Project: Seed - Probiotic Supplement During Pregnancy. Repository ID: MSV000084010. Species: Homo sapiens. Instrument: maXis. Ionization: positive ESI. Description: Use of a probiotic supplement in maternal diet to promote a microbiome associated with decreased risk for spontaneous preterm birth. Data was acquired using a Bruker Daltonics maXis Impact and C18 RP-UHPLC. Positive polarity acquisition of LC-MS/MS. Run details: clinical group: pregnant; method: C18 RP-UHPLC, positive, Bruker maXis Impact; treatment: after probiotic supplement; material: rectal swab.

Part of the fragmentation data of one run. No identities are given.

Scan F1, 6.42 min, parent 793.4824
{793.477, 999};{133.084, 59};{790.468, 48};{790.969, 47};{177.110, 29};
{89.058, 28};{791.472, 23};{247.204, 22};{291.230, 18};{121.062, 14};
{124.078, 14};{165.089, 13};{102.066, 11};{791.974, 10};{87.042, 9};
{146.092, 9};{155.097, 8};{455.225, 8};{221.137, 7};{147.078, 6};
{292.235, 6};{175.095, 6};{131.068, 5};{365.136, 5}

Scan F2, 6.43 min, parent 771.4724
{771.463, 999};{133.084, 68};{768.456, 51};{768.957, 51};{427.106, 35};
{89.058, 34};{177.110, 32};{247.204, 30};{291.230, 27};{769.459, 26};
{365.135, 18};{124.078, 15};{102.066, 15};{121.063, 15};{165.089, 14};
{155.097, 13};{769.960, 11};{146.092, 9};{221.137, 9};{87.042, 9};
{147.078, 9};{428.109, 8};{131.069, 8};{445.116, 7};{175.094, 7};
{248.207, 6};{292.235, 6}

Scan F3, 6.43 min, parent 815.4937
{815.490, 999};{812.984, 49};{812.479, 47};{133.084, 37};{813.486, 22};
{177.110, 20};{89.058, 17};{247.204, 16};{291.230, 15};{124.079, 10};
{813.984, 9};{121.063, 7};{102.066, 7};{165.089, 6};{131.068, 6};
{175.094, 5};{146.091, 5};{155.097, 5}

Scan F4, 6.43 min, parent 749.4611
{749.451, 999};{133.084, 63};{746.443, 45};{746.943, 38};{177.111, 31};
{89.058, 29};{247.204, 29};{291.231, 28};{747.444, 18};{124.079, 17};
{121.063, 17};{102.066, 16};{165.089, 12};{155.098, 11};{146.092, 10};
{147.079, 7};{747.945, 7};{87.042, 7};{292.234, 6};{248.208, 6};
{221.137, 6};{175.094, 5};{149.094, 5}

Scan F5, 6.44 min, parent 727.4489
{133.084, 999};{724.427, 519};{177.110, 479};{89.058, 442};{247.204, 433};
{724.930, 421};{291.230, 389};{121.063, 266};{124.078, 234};{725.432, 219};
{165.089, 190};{155.097, 179};{102.066, 173};{147.079, 143};{146.092, 121};
{292.234, 112};{87.042, 103};{131.068, 100};{221.138, 98};{725.931, 87};
{149.094, 77};{175.094, 76};{80.053, 73}

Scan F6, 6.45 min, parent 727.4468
{727.442, 999};{133.085, 27};{724.433, 20};{724.937, 16};{89.058, 14};
{177.111, 12};{247.206, 11};{291.233, 10};{725.436, 9};{121.064, 8};
{124.080, 7};{165.091, 6};{102.066, 6}

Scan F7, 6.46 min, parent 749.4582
{749.456, 999};{133.085, 22};{746.447, 18};{746.950, 13};{89.059, 13};
{247.206, 10};{177.112, 10};{747.453, 8};{291.233, 8};{124.080, 6};
{121.064, 5}

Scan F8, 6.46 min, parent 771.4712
{771.469, 999};{133.085, 25};{768.458, 18};{177.111, 13};{768.963, 13};
{89.059, 13};{769.463, 12};{247.206, 12};{291.232, 9};{124.079, 7};
{121.063, 7};{705.432, 6};{102.066, 5}

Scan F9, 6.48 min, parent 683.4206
{683.418, 999};{133.086, 22};{680.409, 20};{680.912, 15};{89.059, 12};
{247.207, 11};{121.064, 9};{177.112, 9};{291.234, 8};{681.413, 7};
{640.363, 7};{124.080, 6};{165.091, 5}

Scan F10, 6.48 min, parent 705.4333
{705.432, 999};{365.140, 47};{133.085, 18};{702.423, 17};{702.923, 16};
{89.059, 11};{247.208, 9};{177.112, 9};{366.142, 8};{703.424, 7};
{291.234, 7};{121.064, 6};{124.080, 5}

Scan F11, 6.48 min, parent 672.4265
{639.390, 999};{133.085, 963};{451.236, 813};{89.059, 786};{639.891, 700};
{407.209, 692};{247.207, 652};{177.112, 542};{495.262, 509};{144.076, 493};
{291.234, 446};{166.090, 386};{669.395, 370};{363.180, 289};{640.392, 286};
{647.373, 267};{121.064, 225};{539.290, 215};{669.894, 211};{647.874, 200};
{147.080, 194};{452.239, 178};{188.104, 178};{221.139, 177};{165.090, 151};
{408.210, 150};{248.210, 141};{496.267, 126};{149.096, 103};{210.117, 100};
{670.396, 100}

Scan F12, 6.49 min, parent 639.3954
{639.391, 999};{133.086, 27};{636.382, 23};{636.883, 16};{89.059, 16};
{247.207, 13};{121.064, 13};{177.112, 11};{291.234, 9};{165.091, 7};
{124.080, 7};{637.385, 7};{596.336, 7};{147.080, 6};{102.067, 5}

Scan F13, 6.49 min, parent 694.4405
{661.405, 999};{661.906, 788};{662.408, 347};{133.085, 327};{691.408, 304};
{669.384, 264};{451.235, 229};{89.059, 226};{247.207, 223};{407.209, 213};
{669.889, 206};{177.112, 179};{144.077, 179};{495.263, 158};{291.235, 148};
{690.909, 145};{691.908, 144};{166.091, 124};{121.064, 108};{662.909, 103};
{670.389, 82};{363.180, 78};{188.104, 75};{147.080, 75};{221.140, 69};
{165.091, 68};{692.411, 65};{539.291, 64};{647.373, 57};{647.878, 54};
{408.212, 52};{452.240, 47};{149.097, 45}

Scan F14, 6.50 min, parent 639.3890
{639.387, 999};{636.380, 22};{133.085, 17};{636.880, 16};{89.058, 11};
{247.206, 9};{121.064, 9};{637.381, 8};{177.112, 7};{596.334, 6};
{102.066, 5};{291.233, 5}

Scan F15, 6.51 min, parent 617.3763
{617.374, 999};{614.366, 22};{133.085, 19};{614.868, 17};{121.063, 11};
{615.368, 10};{89.059, 10};{247.206, 10};{177.111, 7};{540.012, 6};
{574.320, 6};{165.090, 6};{291.232, 5};{124.080, 5};{102.066, 5}

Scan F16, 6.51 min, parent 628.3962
{595.361, 999};{133.085, 694};{451.234, 682};{595.864, 672};{407.207, 585};
{247.205, 518};{495.260, 486};{89.058, 482};{177.111, 427};{603.340, 329};
{291.231, 325};{363.179, 261};{625.365, 261};{144.076, 248};{166.089, 245};
{596.363, 225};{121.064, 200};{603.846, 178};{147.080, 173};{539.287, 163};
{452.236, 161};{496.265, 152};{221.139, 148};{625.863, 144};{408.208, 143};
{604.347, 121};{165.090, 115};{596.862, 111};{626.364, 104};{188.103, 99}

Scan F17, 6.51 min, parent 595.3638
{595.361, 999};{592.351, 25};{133.085, 22};{592.853, 17};{121.064, 15};
{89.059, 13};{247.206, 11};{593.354, 8};{177.111, 7};{552.307, 7};
{102.066, 7};{291.232, 6};{165.090, 5};{124.080, 5}

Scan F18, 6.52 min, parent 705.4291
{705.427, 999};{365.137, 84};{133.084, 27};{702.419, 17};{366.142, 14};
{89.059, 14};{702.921, 13};{177.111, 12};{247.205, 11};{121.064, 11};
{703.422, 10};{291.232, 8};{124.079, 7};{155.098, 7};{639.388, 6};
{165.089, 6}

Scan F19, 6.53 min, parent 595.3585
{595.357, 999};{592.349, 24};{592.851, 18};{133.084, 16};{121.063, 12};
{89.058, 11};{247.204, 9};{593.354, 9};{177.110, 6};{552.304, 6};
{291.231, 5}

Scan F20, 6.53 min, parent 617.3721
{617.371, 999};{614.362, 21};{540.008, 21};{615.365, 17};{614.864, 16};
{133.084, 15};{615.030, 14};{614.696, 11};{89.058, 8};{121.063, 8};
{477.990, 8};{558.018, 7};{247.204, 7};{475.994, 6};{177.109, 6};
{291.231, 5}

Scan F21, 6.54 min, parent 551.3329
{551.331, 999};{548.322, 25};{133.085, 19};{548.823, 19};{121.063, 19};
{89.058, 15};{549.326, 13};{247.205, 10};{508.277, 8};{177.111, 7};
{102.066, 6};{165.089, 6};{124.079, 5};{291.232, 5}

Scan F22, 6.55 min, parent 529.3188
{529.318, 999};{526.310, 32};{526.809, 24};{121.063, 22};{133.084, 17};
{89.058, 15};{527.314, 14};{247.204, 11};{466.247, 6};{271.151, 6};
{486.263, 6};{287.145, 6};{147.079, 5};{177.109, 5}

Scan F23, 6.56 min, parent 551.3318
{551.331, 999};{548.323, 24};{548.825, 18};{133.084, 16};{121.063, 13};
{89.058, 10};{177.111, 8};{549.330, 8};{488.262, 6};{147.078, 5}

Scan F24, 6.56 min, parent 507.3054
{507.304, 999};{504.296, 45};{504.797, 33};{121.063, 27};{133.084, 18};
{505.301, 15};{89.058, 14};{247.207, 11};{165.090, 8};{287.146, 8};
{271.151, 7};{147.079, 7};{102.066, 6};{464.251, 6};{444.233, 6};
{375.199, 5};{331.173, 5};{291.230, 5}

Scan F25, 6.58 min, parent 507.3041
{507.304, 999};{504.297, 39};{504.796, 31};{121.062, 27};{133.085, 18};
{89.057, 17};{505.302, 16};{433.193, 15};{451.208, 11};{444.233, 11};
{379.161, 9};{397.173, 9};{199.095, 8};{399.173, 8};{375.200, 7};
{415.182, 7};{247.204, 7};{463.254, 7};{147.080, 6};{435.203, 6};
{73.026, 6};{331.174, 6};{464.249, 6};{419.225, 6};{149.093, 6};
{271.150, 6};{243.119, 6};{124.077, 6};{434.197, 6};{233.067, 6};
{93.068, 6};{287.144, 6};{505.793, 6};{383.154, 5}

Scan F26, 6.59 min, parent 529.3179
{529.317, 999};{526.641, 87};{526.976, 54};{527.314, 38};{526.309, 32};
{133.085, 27};{121.064, 27};{526.811, 24};{89.058, 16};{527.648, 14};
{102.066, 11};{466.246, 10};{149.093, 8};{165.088, 8};{177.110, 7};
{247.203, 7};{147.078, 7};{451.231, 7};{124.079, 6};{463.249, 6};
{495.256, 6};{507.282, 6};{287.145, 6};{291.231, 6};{85.100, 5};
{166.088, 5};{419.227, 5}

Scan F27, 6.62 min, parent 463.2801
{463.282, 999};{433.196, 859};{415.184, 633};{397.173, 583};{379.163, 547};
{451.205, 329};{434.198, 156};{416.189, 148};{398.174, 112};{380.168, 102};
{460.775, 92};{89.059, 81};{460.268, 80};{452.210, 68};{385.184, 60};
{424.184, 57};{133.085, 52};{444.216, 48};{461.287, 48};{233.068, 44};
{121.063, 41};{131.084, 38};{460.326, 37};{95.083, 33};{71.086, 33};
{419.220, 32};{399.172, 32};{243.117, 32};{375.205, 31};{442.336, 31};
{271.155, 30};{199.093, 26};{454.207, 26}

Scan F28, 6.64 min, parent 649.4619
{649.461, 999};{646.402, 191};{646.904, 138};{647.403, 65};{647.906, 20};
{337.110, 15};{133.086, 13};{89.060, 8};{177.114, 7};{261.223, 6};
{121.066, 5};{351.218, 5}

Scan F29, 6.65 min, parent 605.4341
{605.434, 999};{602.372, 56};{602.875, 40};{603.379, 21};{89.059, 8}

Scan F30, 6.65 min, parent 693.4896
{693.489, 999};{690.429, 931};{690.930, 734};{691.431, 356};{691.934, 116};
{379.158, 46};{133.085, 28};{337.109, 22};{89.059, 22};{184.076, 21}

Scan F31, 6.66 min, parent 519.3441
{517.383, 999};{519.343, 513}

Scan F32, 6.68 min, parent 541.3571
{541.357, 999};{133.088, 19};{89.060, 14};{538.348, 13};{538.851, 12};
{539.355, 12};{177.115, 7};{85.101, 5}

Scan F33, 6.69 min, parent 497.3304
{497.329, 999};{494.319, 30};{133.087, 28};{494.823, 25};{495.323, 18};
{89.060, 15};{379.167, 10};{415.194, 9};{433.199, 8};{177.114, 8};
{477.310, 8};{397.183, 8}

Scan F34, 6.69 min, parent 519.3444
{519.343, 999};{517.383, 849};{516.335, 24}

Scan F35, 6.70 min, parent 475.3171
{473.355, 999};{475.316, 620};{472.307, 35};{472.808, 22}

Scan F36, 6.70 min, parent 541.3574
{541.357, 999};{538.348, 19};{538.850, 16};{133.087, 15};{89.060, 13};
{177.115, 9};{539.354, 8}

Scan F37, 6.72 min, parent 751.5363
{751.536, 999};{749.521, 29}

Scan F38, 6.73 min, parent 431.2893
{429.327, 999};{431.288, 458};{428.779, 51};{428.278, 46};{89.059, 45};
{133.087, 27}

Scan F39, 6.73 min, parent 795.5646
{795.564, 999};{793.549, 11}

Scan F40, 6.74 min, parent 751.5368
{751.537, 999};{749.520, 11}
